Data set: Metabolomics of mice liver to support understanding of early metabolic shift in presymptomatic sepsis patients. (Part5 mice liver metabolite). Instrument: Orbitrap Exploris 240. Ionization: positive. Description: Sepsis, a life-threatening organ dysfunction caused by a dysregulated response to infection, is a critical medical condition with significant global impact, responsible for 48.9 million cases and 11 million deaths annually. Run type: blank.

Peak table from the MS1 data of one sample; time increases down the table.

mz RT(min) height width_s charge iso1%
488.822 5.78 2.2e4 19 - -
485.811 5.79 5.6e4 28 - -
164.948 5.79 2.1e4 25 - -
145.954 5.79 2.1e4 27 - -
270.279 5.79 2.0e4 15 - -
114.066 5.80 8.4e4 279 - -
286.186 5.80 4.5e4 5 - -
173.165 5.80 4.0e4 3 - -
291.141 5.80 3.6e4 4 - -
167.972 5.80 3.0e4 34 - -
220.118 5.80 2.4e4 6 - -
79.956 5.82 5.6e4 48 - -
318.792 5.82 4.0e4 77 - -
336.803 5.82 2.5e4 28 - -
184.097 5.82 2.0e4 10 - -
210.113 5.83 2.5e4 34 - -
76.076 5.83 1.9e4 17 - -
200.128 5.83 1.9e4 10 - -
206.139 5.84 1.7e5 5 - -
202.107 5.84 2.8e4 16 - -
228.121 5.84 2.3e4 4 - -
165.112 5.85 6.9e4 6 - -
181.072 5.85 3.2e4 5 - -
115.095 5.85 2.4e4 15 - -
90.948 5.85 2.2e4 38 - -
264.873 5.86 1.8e5 105 - -
181.987 5.86 5.5e4 108 - -
175.096 5.86 4.6e4 24 - -
464.723 5.86 4.5e4 79 - -
185.128 5.86 2.4e4 21 - -
115.039 5.86 2.3e4 22 - -
281.912 5.88 5.0e4 86 - -
252.109 5.89 1.5e5 4 - -
346.009 5.89 1.8e4 19 - -
312.181 5.90 4.1e4 4 - -
420.319 5.90 2.5e4 38 - -
143.082 5.90 2.5e4 50 - -
566.718 5.90 1.8e4 22 - -
269.159 5.91 3.4e5 4 - -
264.160 5.91 2.5e4 4 - -
